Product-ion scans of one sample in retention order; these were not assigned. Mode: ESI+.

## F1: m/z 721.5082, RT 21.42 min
[184.0566, 1000] / [185.0006, 103] / [591.3409, 63] / [661.5153, 56] / [703.5868, 90] / [704.5822, 47]

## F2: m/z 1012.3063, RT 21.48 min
[104.1083, 55] / [147.0664, 83] / [149.0455, 150] / [223.0638, 130] / [237.0802, 676] / [245.9743, 64] / [266.9996, 298] / [281.0518, 418] / [285.0109, 391] / [299.0621, 201] / [312.1022, 67] / [335.0439, 77] / [336.4072, 69] / [341.0180, 513] / [355.0706, 1000] / [359.0286, 309] / [429.0890, 96] / [489.9836, 63] / [514.6763, 66] / [536.7043, 65] / [561.1131, 71] / [566.6425, 85] / [758.6192, 67] / [785.6544, 80] / [804.4639, 68] / [909.3900, 68] / [929.0102, 70] / [975.3232, 82]

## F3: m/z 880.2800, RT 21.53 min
[163.0610, 44] / [237.0800, 1000] / [238.0805, 270] / [239.0765, 230] / [311.0987, 55]

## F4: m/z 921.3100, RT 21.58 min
[284.3432, 78] / [295.3421, 96] / [313.3168, 77] / [347.3083, 146] / [357.4385, 80] / [492.4578, 171] / [493.4329, 166] / [502.4523, 80] / [518.5071, 96] / [529.6056, 83] / [608.3351, 69] / [621.4625, 291] / [653.4803, 81] / [659.4355, 94] / [665.3637, 83] / [676.0706, 68] / [686.6599, 97] / [734.8563, 67] / [749.2292, 74] / [753.7489, 87] / [759.7039, 78] / [791.4092, 66] / [794.6042, 85] / [804.9274, 74] / [805.7811, 94] / [835.9056, 145] / [836.5731, 90] / [839.6647, 131] / [845.7333, 227] / [860.7023, 617] / [861.9568, 159] / [862.9600, 255] / [863.7446, 71] / [874.6409, 87] / [903.6996, 1000] / [904.9243, 72]

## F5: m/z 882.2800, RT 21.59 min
[163.0609, 43] / [237.0801, 1000] / [238.0806, 410] / [239.0766, 569] / [240.0773, 107]

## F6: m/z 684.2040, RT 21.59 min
[147.0662, 100] / [149.0455, 288] / [207.0333, 104] / [221.0852, 432] / [223.0645, 63] / [225.0438, 250] / [239.0960, 105] / [267.0000, 104] / [281.0523, 185] / [285.0109, 171] / [299.0628, 109] / [341.0191, 1000] / [355.0713, 541] / [359.0300, 605] / [400.9861, 165] / [429.0904, 266] / [475.0054, 59]

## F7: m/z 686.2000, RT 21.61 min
[147.0659, 176] / [149.0453, 487] / [151.0414, 56] / [207.0327, 135] / [221.0850, 675] / [222.0857, 170] / [223.0806, 208] / [225.0439, 361] / [226.0442, 81] / [227.0404, 105] / [239.0957, 164] / [267.0005, 102] / [268.9975, 62] / [281.0518, 209] / [282.0520, 80] / [283.0493, 140] / [285.0108, 201] / [286.0101, 83] / [287.0078, 128] / [299.0632, 156] / [341.0188, 928] / [342.0192, 521] / [343.0166, 1000] / [355.0709, 590] / [356.0718, 311] / [357.0688, 637] / [359.0293, 623] / [360.0306, 311] / [361.0270, 663] / [400.9856, 116] / [401.9861, 77] / [402.9835, 200] / [429.0904, 225] / [430.0898, 151] / [431.0881, 506] / [477.0034, 120]

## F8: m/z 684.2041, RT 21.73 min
[147.0660, 94] / [149.0453, 242] / [207.0329, 92] / [221.0850, 422] / [223.0642, 65] / [225.0434, 224] / [239.0958, 97] / [267.0000, 101] / [281.0521, 177] / [285.0109, 147] / [299.0623, 100] / [341.0187, 1000] / [355.0708, 594] / [359.0295, 602] / [400.9857, 152] / [418.9953, 41] / [429.0897, 353] / [475.0051, 76]

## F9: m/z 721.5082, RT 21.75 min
[117.9709, 85] / [138.0734, 98] / [184.0739, 1000] / [381.8907, 92] / [425.9659, 106] / [427.1213, 93] / [539.7386, 101] / [543.3029, 104] / [567.9924, 106] / [570.1082, 97] / [682.6756, 96]

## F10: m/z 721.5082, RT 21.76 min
[184.0923, 56] / [247.1503, 14] / [379.2850, 13] / [437.2593, 23] / [443.1768, 14] / [483.0936, 14] / [532.2403, 15] / [533.2538, 14] / [549.3486, 30] / [557.3403, 19] / [577.5958, 21] / [591.2937, 63] / [592.3967, 14] / [597.6439, 16] / [605.2363, 29] / [617.0405, 19] / [633.6227, 19] / [636.4559, 39] / [637.0823, 18] / [645.4780, 14] / [647.5143, 15] / [661.3224, 107] / [662.3188, 15] / [663.4835, 68] / [665.4260, 28] / [676.7509, 22] / [685.4189, 59] / [686.2645, 13] / [689.4164, 18] / [693.8918, 17] / [702.8740, 34] / [703.5505, 113] / [704.3323, 45] / [711.6491, 14] / [713.2729, 13] / [721.4977, 1000]

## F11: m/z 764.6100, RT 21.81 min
[184.0469, 1000] / [185.0417, 262] / [186.0121, 94]

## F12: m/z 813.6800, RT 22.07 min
[184.0340, 1000] / [185.0158, 292] / [186.0384, 93] / [754.5473, 75] / [795.6570, 282] / [796.6115, 40]

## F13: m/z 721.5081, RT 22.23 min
[98.9172, 258] / [115.9125, 272] / [161.9144, 282] / [167.1845, 302] / [184.0731, 1000] / [198.0103, 241] / [232.8890, 241] / [258.7162, 262] / [304.0036, 287] / [369.3459, 269] / [384.4355, 288] / [420.9329, 303] / [556.1509, 249]

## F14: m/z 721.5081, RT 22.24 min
[184.1449, 160] / [267.1190, 108] / [270.3185, 174] / [373.2634, 111] / [389.1364, 189] / [394.9145, 105] / [486.2501, 114] / [519.4337, 99] / [533.4614, 125] / [550.2552, 102] / [563.4000, 124] / [565.6475, 104] / [571.2072, 147] / [575.4664, 255] / [591.4994, 401] / [593.4891, 101] / [603.6858, 106] / [624.8842, 111] / [633.3564, 108] / [636.3596, 365] / [639.3106, 114] / [645.4877, 123] / [647.3967, 201] / [661.5252, 495] / [663.5245, 662] / [665.4822, 113] / [674.9659, 121] / [675.5983, 150] / [677.8043, 114] / [685.3904, 272] / [686.3881, 265] / [689.6688, 134] / [694.4371, 285] / [702.8901, 359] / [703.6295, 1000] / [704.5551, 575]

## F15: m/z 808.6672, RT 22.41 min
[146.9809, 100] / [184.0742, 538] / [185.0756, 115] / [241.2221, 70] / [262.2537, 366] / [283.2575, 86] / [317.8177, 78] / [319.9862, 72] / [394.7832, 76] / [467.7713, 84] / [554.4298, 75] / [625.5731, 1000] / [686.9314, 78] / [727.3041, 77] / [749.5602, 249] / [790.4734, 176]

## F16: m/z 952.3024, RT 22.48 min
[237.0829, 142] / [681.2184, 54] / [902.3796, 129] / [903.2925, 1000]

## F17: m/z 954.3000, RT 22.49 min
[163.0611, 51] / [223.0647, 58] / [237.0802, 1000] / [238.0808, 279] / [239.0769, 208] / [311.0991, 58]

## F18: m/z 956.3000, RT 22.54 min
[163.0610, 57] / [223.0641, 44] / [237.0801, 1000] / [238.0807, 399] / [239.0767, 447] / [240.0775, 75] / [311.0991, 47]

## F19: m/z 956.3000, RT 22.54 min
[237.0467, 65] / [906.4989, 170] / [907.2708, 1000]

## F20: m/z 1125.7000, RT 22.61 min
[474.4235, 49] / [771.5067, 98] / [772.6572, 54] / [841.5490, 59] / [843.5300, 47] / [899.5588, 295] / [955.6717, 624] / [1011.6531, 1000] / [1040.8191, 71] / [1067.2079, 64] / [1067.8202, 362] / [1107.8600, 87] / [1108.8834, 88]

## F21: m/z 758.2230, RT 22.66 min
[147.0662, 189] / [149.0454, 503] / [167.0560, 53] / [207.0330, 95] / [221.0851, 452] / [225.0437, 233] / [239.0959, 105] / [266.9999, 66] / [281.0522, 1000] / [283.2642, 57] / [285.0106, 99] / [299.0627, 570] / [309.2801, 57] / [326.9667, 123] / [341.0190, 702] / [344.9776, 131] / [355.0711, 412] / [359.0298, 445] / [400.9859, 52] / [415.0382, 508] / [429.0902, 153] / [475.0054, 66] / [503.1093, 41]

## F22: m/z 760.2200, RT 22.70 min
[147.0661, 266] / [149.0453, 737] / [150.0440, 93] / [151.0422, 80] / [167.0567, 72] / [184.0740, 533] / [207.0325, 112] / [221.0849, 589] / [222.0858, 115] / [223.0804, 131] / [225.0437, 269] / [239.0954, 126] / [281.0521, 1000] / [282.0526, 424] / [283.0496, 369] / [285.0116, 95] / [299.0626, 576] / [300.0636, 201] / [301.0599, 195] / [328.9653, 83] / [341.0188, 612] / [342.0191, 323] / [343.0168, 385] / [344.9765, 119] / [346.9743, 71] / [355.0713, 313] / [356.0726, 156] / [357.0686, 192] / [359.0300, 310] / [360.0304, 166] / [361.0280, 212] / [415.0378, 325] / [416.0388, 234] / [417.0363, 355] / [429.0912, 77] / [431.0885, 117]

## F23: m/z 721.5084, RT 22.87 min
[184.0738, 1000]

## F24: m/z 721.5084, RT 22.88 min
[591.3016, 195] / [636.2557, 356] / [637.1193, 173] / [647.4720, 223] / [661.3976, 432] / [663.2497, 330] / [685.5923, 194] / [702.7234, 271] / [703.5057, 1000] / [704.5763, 308]

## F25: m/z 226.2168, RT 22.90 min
[72.0930, 220] / [83.1031, 46] / [86.0752, 975] / [100.1081, 1000] / [123.1628, 199] / [126.0891, 62] / [141.1716, 459] / [150.1543, 79] / [166.1416, 688] / [167.1692, 630] / [180.2072, 59] / [184.1749, 76] / [208.2038, 332] / [209.2066, 114]

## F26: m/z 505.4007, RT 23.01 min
[235.2002, 52] / [253.1674, 59] / [283.0672, 69] / [407.2875, 77] / [445.1349, 75] / [447.2883, 89] / [487.3577, 234] / [488.2393, 153] / [496.9478, 1000] / [505.3955, 858]

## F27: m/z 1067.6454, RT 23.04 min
[787.3401, 128] / [843.3981, 736] / [899.4586, 888] / [955.5201, 1000] / [1011.5846, 188]

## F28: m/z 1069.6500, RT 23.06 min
[788.3358, 84] / [789.3393, 99] / [843.3999, 46] / [844.4005, 324] / [845.4028, 619] / [900.4619, 362] / [901.4651, 854] / [956.5261, 276] / [957.5269, 1000] / [1013.5909, 221]

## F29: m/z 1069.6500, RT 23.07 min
[957.6015, 137] / [1012.9354, 215] / [1013.6841, 1000]

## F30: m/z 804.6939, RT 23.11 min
[283.2527, 877] / [311.2984, 1000] / [746.9155, 101] / [787.6156, 42]

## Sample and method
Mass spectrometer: LTQ Velos ETD
Sample: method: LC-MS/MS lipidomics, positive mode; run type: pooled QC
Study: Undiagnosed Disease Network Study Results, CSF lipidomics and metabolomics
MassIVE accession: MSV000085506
